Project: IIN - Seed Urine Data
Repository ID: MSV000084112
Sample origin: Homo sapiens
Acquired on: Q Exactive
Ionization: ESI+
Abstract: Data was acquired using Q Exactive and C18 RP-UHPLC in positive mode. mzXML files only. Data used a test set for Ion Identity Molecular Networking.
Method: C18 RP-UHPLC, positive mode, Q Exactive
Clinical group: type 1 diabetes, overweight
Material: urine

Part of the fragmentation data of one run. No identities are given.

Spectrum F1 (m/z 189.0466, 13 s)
strong (>30%): 119.0301 147.0249
medium (5-30%): 101.0195 118.0460 129.0143 137.0406 148.0259 161.0518 165.0355 179.0623

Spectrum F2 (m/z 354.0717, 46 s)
strong (>30%): 149.0597 226.0386 252.0176 270.0280 294.0390 312.0494
medium (5-30%): 83.0491 114.0663 150.0632 178.0497 197.0119 208.0276 215.0227 229.0167 240.0191 244.0492 268.0604 288.0378

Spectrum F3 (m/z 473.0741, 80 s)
strong (>30%): 118.0650 208.0056 325.0630
medium (5-30%): 105.0334 225.0322 226.0156 250.0272 268.0406 310.0391 326.0660 328.0500 343.0739
weak (<5%): 150.9838 327.0423 329.0530 340.0494 341.0575 413.0436

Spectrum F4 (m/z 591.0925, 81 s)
strong (>30%): 118.0648 310.0392 325.0634 328.0498 340.0501
medium (5-30%): 105.0333 206.9978 208.0055 219.0219 225.0086 271.0278 282.0438 285.0087 323.0452 324.0612 327.0433 341.0575 412.0352

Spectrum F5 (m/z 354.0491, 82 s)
strong (>30%): 208.0055 225.0322 250.0272
medium (5-30%): 118.0650 150.9842 226.0159 233.0001 251.0103
weak (<5%): 61.0401 105.0336 182.9737 209.0079 221.9844 224.0251 294.0158

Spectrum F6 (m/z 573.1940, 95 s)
strong (>30%): 265.0924 309.0817
medium (5-30%): 130.0500 241.0926 307.0861 310.0848
weak (<5%): 265.1172 309.1409 553.1870

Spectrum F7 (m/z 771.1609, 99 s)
strong (>30%): 234.0211 274.0390 275.0470 293.0574 307.0368 319.0377
medium (5-30%): 157.9902 175.0167 208.0059 232.0425 273.0303 294.0596 360.1005 361.0834
weak (<5%): 230.0259 259.0741 411.1000 583.1475

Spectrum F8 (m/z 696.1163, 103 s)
strong (>30%): 259.0751 277.0850 287.0996 321.0755 491.0793
medium (5-30%): 206.0488 260.0575 339.0859 509.0913
weak (<5%): 97.9911 116.0016 130.0498 134.0123 224.0594 259.1007 260.0814 291.0611 492.0826

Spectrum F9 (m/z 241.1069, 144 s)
strong (>30%): 71.0494 113.0598 117.0697 163.0754 177.0909 181.0855 223.0964 241.1045
medium (5-30%): 81.0337 91.0540 105.0335 114.0662 123.0441 131.0493 131.0852 159.0803 194.0930 205.0858

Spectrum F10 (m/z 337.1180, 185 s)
strong (>30%): 207.0806 233.0962 251.1066 295.0961
medium (5-30%): 97.9912 114.0663 116.0019 134.0123 142.0176 160.0282 184.0646 191.0699 202.0751 225.0913 249.0911 252.1093 269.1167 277.0854

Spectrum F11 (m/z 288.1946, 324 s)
strong (>30%): 288.1947
medium (5-30%): 53.9651 56.9690 61.0400 98.9753 111.0429 112.0766 113.0966 148.1123 202.1080 216.1390 226.2511 270.1854

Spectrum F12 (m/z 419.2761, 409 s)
strong (>30%): 419.2765
medium (5-30%): 80.9479 97.7712 149.0715 173.5986
weak (<5%): 68.2646
